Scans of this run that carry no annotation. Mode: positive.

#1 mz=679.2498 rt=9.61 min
intense, above 30% of base peak: 337.1057 365.1365
moderate, 10-30%: 366.1394
faint, below 10%: 338.1095

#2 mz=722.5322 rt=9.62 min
intense, above 30% of base peak: 117.0913 157.1229 175.1336 184.0734 186.1233 233.1731 351.2266 380.2483 389.2545 409.2717 409.7684 438.2892 438.7910 447.2926 467.3077 467.8111 496.3301 496.8366 505.3344 525.3534 525.8528 554.3835 563.3762 578.5225 579.5257 583.3962 621.4206 679.4637

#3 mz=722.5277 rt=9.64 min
intense, above 30% of base peak: 117.0907 175.1338 184.0757 186.1237 233.1749 313.2001 337.1066 361.2758 380.2486 389.2501 409.2671 409.7705 438.2885 438.7951 447.2963 467.3116 467.8069 505.3333 525.3531 554.3769 563.3834 578.5227 621.4225 679.4583
moderate, 10-30%: 371.2427 439.2916 496.3265 496.8326

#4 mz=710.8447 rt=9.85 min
intense, above 30% of base peak: 108.0855 365.1375 366.1404
moderate, 10-30%: 87.0460 99.0802 115.0759 117.0911 137.1060 157.1218 166.1295 175.1340 195.1471 233.1753 337.1024 447.2891 505.3286 563.3716 621.4213
faint, below 10%: 176.1360 177.1271 186.1227 215.1489 291.2082 371.2384 389.2443 622.4259 679.4587 680.4536

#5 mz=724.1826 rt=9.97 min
intense, above 30% of base peak: 99.0813 117.0906 175.1344 351.2216 361.2751 389.2535 409.2628 447.2870 467.3166 496.3186 496.8360 505.3408 563.3721 621.4262 679.4610
moderate, 10-30%: 115.0759 137.1078 186.1232 233.1725 313.1986 337.1061 371.2431 380.2445 380.7524 400.2640 409.7690 438.2860 700.4872

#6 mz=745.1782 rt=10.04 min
intense, above 30% of base peak: 745.1810
moderate, 10-30%: 184.0750
faint, below 10%: 115.0758 117.0913 157.1045 244.1640 313.1967 337.1049 365.1396 380.2517 380.7480 409.2677 438.2920 447.2944 467.3098 467.8181 496.3337 496.8327 505.3400 525.3527 525.8553 545.3600 583.3953 603.5337 604.5331 621.4227 679.4677 737.5052

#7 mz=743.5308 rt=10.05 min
intense, above 30% of base peak: 117.0922 184.0729 322.2043 389.2518 409.2684 409.7706 438.2935 447.2899 467.3101 468.3135 496.3294 505.3343 525.3524 554.3745 563.3801 603.5306 621.4208 679.4606
moderate, 10-30%: 115.0761 186.1237 215.1436 233.1736 337.1030 380.2460 496.8235 583.3849 604.5345 737.5044

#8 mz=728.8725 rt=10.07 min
intense, above 30% of base peak: 117.0909 725.4957 725.8344 726.1666
moderate, 10-30%: 108.0863 115.0765 157.1228 166.1275 175.1339 184.0730 186.1255 233.1752 505.3358 563.3730 726.5003 726.8350
faint, below 10%: 81.0341 87.0430 99.0796 137.1074 291.2096 337.1014 362.2767 447.2894 621.4158 679.4596 725.4216 725.7687

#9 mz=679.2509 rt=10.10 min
intense, above 30% of base peak: 337.1047 365.1359
moderate, 10-30%: 338.1096 366.1396

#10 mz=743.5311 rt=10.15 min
intense, above 30% of base peak: 99.0812 117.0909 157.1216 175.1351 337.1087 380.2456 389.2503 409.2673 409.7729 429.2847 438.2859 438.7923 447.2927 467.3107 467.8075 496.3255 496.8363 505.3313 525.3566 554.3743 563.3735 583.4016 583.8956 603.5322 621.4161 679.4594 680.4685 737.5065

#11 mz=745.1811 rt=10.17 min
intense, above 30% of base peak: 745.1802
moderate, 10-30%: 467.3109
faint, below 10%: 99.0798 117.0918 157.1231 175.1335 184.0736 186.1239 233.1761 342.2219 351.2220 380.2459 389.2499 409.2670 409.7679 438.2892 438.7917 447.2955 467.8116 496.3328 505.3390 525.3491 525.8517 554.3714 563.3754 621.4227 679.4611 737.5014

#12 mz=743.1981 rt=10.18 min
intense, above 30% of base peak: 117.0923 157.1226 175.1320 184.0715 186.1243 233.1747 351.2249 380.2427 380.7484 389.2513 409.2696 409.7727 438.2899 438.7920 447.2945 467.3102 496.3292 496.8340 505.3328 525.3532 525.8513 554.3727 563.3766 583.3899 621.4155 679.4642 737.4999 738.5067

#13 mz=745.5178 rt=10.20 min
intense, above 30% of base peak: 745.5149
moderate, 10-30%: 380.2477 438.2905 447.2930 467.3094 737.4976
faint, below 10%: 117.0907 175.1342 186.1263 215.1489 233.1775 337.1071 389.2531 409.2665 409.7694 438.7904 467.8163 496.3288 496.8290 505.3339 525.3531 525.8542 554.3754 563.3785 583.3931 621.4153 679.4581 738.5027

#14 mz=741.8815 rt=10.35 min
intense, above 30% of base peak: 117.0910 157.1203 175.1347 186.1233 215.1476 233.1751 351.2242 371.2407 380.2482 380.7478 389.2500 409.2706 409.7713 438.2891 438.7921 447.2938 467.3091 467.8109 496.3300 496.8341 505.3365 525.3519 525.8549 554.8718 563.3750 621.4197 679.4616 737.5027

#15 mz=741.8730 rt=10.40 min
intense, above 30% of base peak: 117.0923 157.1232 175.1320 186.1242 233.1738 313.1978 380.2447 389.2536 409.2677 409.7725 438.2877 438.7918 447.2940 467.3102 467.8102 496.3356 496.8317 505.3330 525.3530 525.8529 554.3736 554.8742 563.3767 583.3949 621.4195 679.4585 737.4968 738.5084

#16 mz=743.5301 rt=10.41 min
intense, above 30% of base peak: 99.0811 117.0912 175.1322 186.1250 233.1762 380.2456 389.2513 409.2664 409.7680 438.2885 447.2949 467.3112 496.3326 496.8328 505.3359 525.3483 554.3739 563.3770 621.4176 679.4639 737.5014 738.5073
moderate, 10-30%: 87.0442 115.0751 157.1224 313.1988 438.7926 467.8113

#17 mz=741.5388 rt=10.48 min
intense, above 30% of base peak: 117.0910 157.1216 175.1338 186.1239 233.1772 351.2219 380.2457 389.2509 409.2684 409.7702 438.2858 438.7882 447.2940 467.3100 467.8127 496.3323 496.8333 505.3351 525.3511 525.8530 554.3756 554.8748 563.3768 583.3877 621.4197 679.4615 737.5089 738.5055

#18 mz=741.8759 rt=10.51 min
intense, above 30% of base peak: 117.0922 175.1334 186.1243 233.1742 313.2002 351.2232 380.2492 389.2507 409.2694 409.7693 438.2905 438.7884 447.2938 467.3116 467.8137 468.3121 496.3319 496.8351 505.3320 525.3528 525.8535 554.3730 554.8761 563.3818 621.4167 679.4620 737.5079 738.5036

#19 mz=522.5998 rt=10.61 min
intense, above 30% of base peak: 522.5983
faint, below 10%: 181.0525

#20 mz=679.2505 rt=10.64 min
intense, above 30% of base peak: 337.1049 365.1367
moderate, 10-30%: 366.1402
faint, below 10%: 338.1090 367.1437

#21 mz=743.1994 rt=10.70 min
intense, above 30% of base peak: 87.0445 117.0899 137.1103 157.1159 175.1334 186.1247 273.1895 313.1979 351.2289 389.2503 409.2675 438.2828 447.2911 467.3145 467.8141 496.3282 496.8359 505.3397 563.3763 621.4129 679.4639 737.5057 738.5097
moderate, 10-30%: 429.2820 564.3887 622.4150

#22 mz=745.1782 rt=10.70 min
intense, above 30% of base peak: 745.1777
moderate, 10-30%: 108.0873 117.0909 175.1310 380.2441 447.2948 467.3112 505.3368
faint, below 10%: 99.0825 115.0749 157.1044 186.1270 389.2507 409.2673 409.7684 438.2928 438.7902 467.8168 496.3318 496.8274 506.3462 525.3544 554.8751 563.3748 583.3973 621.4213 679.4550 737.4952

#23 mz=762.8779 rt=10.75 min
intense, above 30% of base peak: 117.0915 175.1336 186.1227 215.1444 233.1793 273.1880 313.2016 371.2432 389.2536 409.2686 438.2896 438.7879 447.2946 467.3100 496.3295 496.8394 505.3341 525.3486 554.3768 563.3760 583.3965 612.9194 621.4216 679.4647 737.5036
moderate, 10-30%: 115.0773 203.0909 680.4609

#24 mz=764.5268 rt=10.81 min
intense, above 30% of base peak: 764.5272
moderate, 10-30%: 175.1317 380.2464 438.2856 447.2936 467.3102 496.3344 525.3535 679.4620 737.5010
faint, below 10%: 99.0800 117.0906 157.1208 186.1239 215.1462 233.1751 273.1892 351.2250 389.2524 409.2698 409.7697 467.8109 505.3342 525.8579 554.3653 563.3796 583.3913 621.4155

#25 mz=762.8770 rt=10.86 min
intense, above 30% of base peak: 99.0801 108.0868 115.0764 117.0918 157.1058 157.1216 175.1331 186.1244 233.1745 380.2475 389.2489 409.2651 409.7680 438.2900 438.7855 447.2944 467.3103 496.3316 496.8332 505.3358 525.3502 554.3739 554.8759 563.3754 621.4182 679.4644 737.5046
moderate, 10-30%: 738.5048

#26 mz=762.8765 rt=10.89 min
intense, above 30% of base peak: 87.0453 115.0760 117.0915 157.1207 175.1323 186.1275 233.1762 244.1657 273.1888 380.2457 389.2541 409.2702 429.2845 438.2876 447.2932 467.3111 496.3309 496.8353 505.3339 525.3495 525.8552 554.3767 563.3755 583.3903 621.4178 679.4622 680.4606 737.5021

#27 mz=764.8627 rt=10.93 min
intense, above 30% of base peak: 764.8633
moderate, 10-30%: 117.0906 380.2494 409.2675 438.2892 447.2912 467.3089 496.3315 505.3347 525.3513 554.3759 621.4176 737.5009
faint, below 10%: 157.1035 157.1244 175.1331 186.1268 313.1988 351.2263 389.2519 409.7673 438.7884 467.8152 496.8304 554.8735 563.3754 679.4572 738.4986

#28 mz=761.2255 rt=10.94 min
intense, above 30% of base peak: 99.0802 108.0861 117.0917 157.1031 157.1221 175.1323 186.1239 233.1745 371.2408 380.2468 409.2654 438.2865 438.7896 447.2912 467.3142 467.8101 496.3287 496.8312 505.3335 525.3496 525.8533 554.3743 554.8723 563.3790 621.4233 679.4545 737.5031
moderate, 10-30%: 409.7680

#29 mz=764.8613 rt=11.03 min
intense, above 30% of base peak: 764.8635
moderate, 10-30%: 117.0914 380.2448 389.2489 409.2667 438.2871 447.2933 467.3088 467.8165 496.3321 496.8292 505.3351 525.3536 525.8520 554.3694 563.3752 621.4233 679.4625 737.5008
faint, below 10%: 157.1060 157.1225 175.1349 186.1246 351.2225 409.7711 438.7907 554.8743 583.3952

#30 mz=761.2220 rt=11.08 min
intense, above 30% of base peak: 117.0902 157.1225 175.1341 186.1238 233.1757 371.2374 380.2468 389.2502 409.2702 409.7705 438.2889 438.7925 447.2939 467.3102 467.8113 496.3292 496.8315 505.3341 525.3549 525.8578 554.3734 563.3815 621.4208 679.4582 737.5011
moderate, 10-30%: 87.0450 583.3943 738.5052

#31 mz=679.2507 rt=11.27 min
intense, above 30% of base peak: 337.1055 365.1363
moderate, 10-30%: 338.1076 366.1393

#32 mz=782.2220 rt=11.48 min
intense, above 30% of base peak: 99.0806 117.0913 157.1230 175.1344 215.1469 233.1734 313.1974 331.2159 380.2478 389.2524 409.2659 438.2885 438.7936 447.2939 467.3049 467.8176 496.3283 505.3410 525.3513 525.8553 554.3666 554.8753 563.3757 583.3925 621.4108 641.4464 679.4561 737.5057

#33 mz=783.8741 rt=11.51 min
intense, above 30% of base peak: 783.8774
moderate, 10-30%: 409.2663 438.2909 467.3121
faint, below 10%: 99.0815 117.0912 157.1019 175.1316 186.1268 244.1678 313.1991 380.2493 389.2535 409.7712 438.7897 447.2923 496.3294 496.8298 505.3307 525.3505 554.3715 563.3775 583.3934 583.8928 612.4143 621.4195 679.4589 737.5020

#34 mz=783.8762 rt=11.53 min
intense, above 30% of base peak: 783.8759
moderate, 10-30%: 438.2889 467.3096 496.3352 525.3513
faint, below 10%: 117.0917 157.1230 175.1344 186.1221 233.1748 351.2249 380.2476 380.7487 389.2527 409.2682 409.7661 438.7902 447.2961 467.8075 496.8384 505.3336 525.8555 554.3694 554.8704 563.3760 679.4600 737.5038 738.5011

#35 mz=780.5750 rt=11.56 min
intense, above 30% of base peak: 117.0910 175.1319 186.1235 233.1761 380.2458 389.2523 438.2929 438.7904 447.2966 467.3106 467.8098 496.3314 496.8308 505.3341 525.3515 525.8511 563.3721 583.3912 679.4547
moderate, 10-30%: 157.1062 157.1221 409.2704 554.3763 583.9066 612.4174 612.9102 621.4154 738.5024

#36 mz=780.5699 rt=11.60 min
intense, above 30% of base peak: 99.0818 117.0911 157.1246 186.1249 215.1455 233.1755 351.2242 380.2436 380.7466 389.2493 409.2677 438.2865 438.7891 447.2906 467.3140 467.8161 496.3306 496.8351 505.3320 525.3534 525.8527 554.3721 563.3781 612.4166 621.4177 679.4615 737.5074
moderate, 10-30%: 409.7693

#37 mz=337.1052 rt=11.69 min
intense, above 30% of base peak: 337.1056
moderate, 10-30%: 335.1860
faint, below 10%: 115.9648 133.9741

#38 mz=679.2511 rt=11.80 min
intense, above 30% of base peak: 337.1053 365.1365
moderate, 10-30%: 338.1093 366.1407

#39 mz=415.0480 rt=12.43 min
intense, above 30% of base peak: 105.0333 149.0595
moderate, 10-30%: 150.9840 212.9831 239.0004 283.0266
faint, below 10%: 106.0364 150.0635 168.9937 195.0110 220.9926 230.9962 265.0154

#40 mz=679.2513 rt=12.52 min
intense, above 30% of base peak: 337.1040 365.1366
moderate, 10-30%: 366.1403
faint, below 10%: 338.1071

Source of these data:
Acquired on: maXis
Study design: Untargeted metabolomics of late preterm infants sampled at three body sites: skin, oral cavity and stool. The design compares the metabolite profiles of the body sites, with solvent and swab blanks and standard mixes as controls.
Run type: blank
Method: C18 RP-UPLC maXis Impact positive mode
Keywords: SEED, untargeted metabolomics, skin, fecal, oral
